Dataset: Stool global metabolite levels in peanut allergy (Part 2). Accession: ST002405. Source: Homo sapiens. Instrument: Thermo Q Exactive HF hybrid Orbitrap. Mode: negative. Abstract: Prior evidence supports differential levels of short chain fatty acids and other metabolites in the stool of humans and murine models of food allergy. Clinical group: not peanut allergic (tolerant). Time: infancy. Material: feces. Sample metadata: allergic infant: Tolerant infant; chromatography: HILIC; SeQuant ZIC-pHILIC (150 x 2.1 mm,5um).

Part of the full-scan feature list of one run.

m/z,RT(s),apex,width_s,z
92.0207,361,4.6e4,16,-
152.0348,362,3.2e5,20,-
263.0775,362,2.1e5,33,1
132.0741,362,1.1e5,12,-
143.1072,362,1.1e5,15,-
112.0397,362,6.6e4,12,-
284.1615,362,6.2e4,17,-
211.1331,362,6.1e4,19,-
143.0891,362,5.2e4,19,-
202.0912,362,5.0e4,15,-
154.0505,362,4.5e4,16,-
217.6058,362,3.9e4,20,-
211.0162,363,1.6e5,17,-
105.0008,363,1.5e5,14,-
176.0382,363,9.4e4,15,-
146.4234,363,8.2e4,11,-
178.0071,363,7.0e4,10,-
131.0431,363,5.8e4,9,-
142.0504,363,5.4e4,11,-
104.0164,363,4.5e4,19,-
160.0610,365,2.0e5,23,-
211.1287,365,1.5e5,20,-
163.0397,365,9.9e4,10,-
276.1089,365,9.3e4,30,-
199.0608,365,6.8e4,24,-
131.0981,365,5.6e4,14,-
131.0343,365,5.4e4,15,-
225.1501,365,4.5e4,10,-
200.0928,365,4.2e4,15,-
87.0295,366,2.0e5,34,-
87.0589,366,1.9e5,14,-
347.1137,366,1.3e5,24,-
160.4266,366,1.2e5,16,-
143.0457,366,8.3e4,6,-
378.1921,366,6.9e4,26,-
144.0450,366,4.4e4,17,-
110.9748,366,4.0e4,5,-
345.1309,366,3.8e4,17,-
188.0348,367,3.0e5,26,-
185.0928,367,2.8e5,24,-
73.0396,367,2.2e5,6,-
156.0662,367,1.8e5,32,-
115.0393,367,1.2e5,10,-
295.0546,367,1.1e5,25,-
130.0868,367,9.2e4,8,-
206.0454,367,8.4e4,41,-
186.0440,367,7.5e4,26,-
208.5770,367,5.9e4,27,-
212.0694,367,5.7e4,29,-
173.0450,367,5.6e4,11,-
237.0549,367,5.4e4,21,-
269.0599,367,5.2e4,23,-
181.0504,367,5.1e4,15,-
134.0606,367,4.9e4,13,-
119.0165,367,4.6e4,8,-
188.1117,367,4.6e4,21,-
227.0490,367,4.4e4,14,-
153.0665,367,4.3e4,10,-
83.0492,367,3.9e4,16,-
73.0170,369,3.0e5,7,-
100.9847,369,2.6e5,38,-
235.0821,369,1.6e5,29,-
151.9840,369,1.4e5,20,-
157.1230,369,1.3e5,26,-
167.0821,369,9.2e4,15,-
144.0662,369,8.0e4,19,-
263.5790,369,5.7e4,17,-
129.0551,369,5.2e4,14,-
130.0503,369,5.0e4,23,-
235.1701,369,5.0e4,17,-
249.0917,369,4.8e4,25,-
125.0350,369,4.7e4,23,-
268.0939,369,4.2e4,26,-
423.1519,369,4.2e4,19,-
177.0223,370,2.3e5,23,-
219.1309,370,8.4e4,35,-
257.0778,370,8.2e4,27,-
145.0497,370,7.9e4,12,-
104.0168,370,7.2e4,13,-
270.1290,370,5.4e4,18,-
132.0741,372,1.1e5,11,-
105.0548,372,5.0e4,14,-
212.0560,372,4.3e4,15,-
113.0237,372,4.2e4,18,-
241.1190,372,4.0e4,9,-
73.0167,373,2.7e5,9,-
110.9750,373,2.0e5,9,-
211.1270,373,1.6e5,14,-
213.0762,373,7.1e4,27,-
74.9896,373,6.8e4,42,-
185.6026,373,5.0e4,11,-
340.1765,373,4.3e4,21,-
236.0927,373,4.2e4,27,-
200.0561,374,2.5e5,24,1
143.1072,374,1.1e5,10,-
131.0344,374,6.9e4,12,-
128.0346,374,5.0e4,21,-
483.2966,374,4.8e4,23,-
119.0165,374,4.6e4,6,-
169.5841,374,4.4e4,33,-
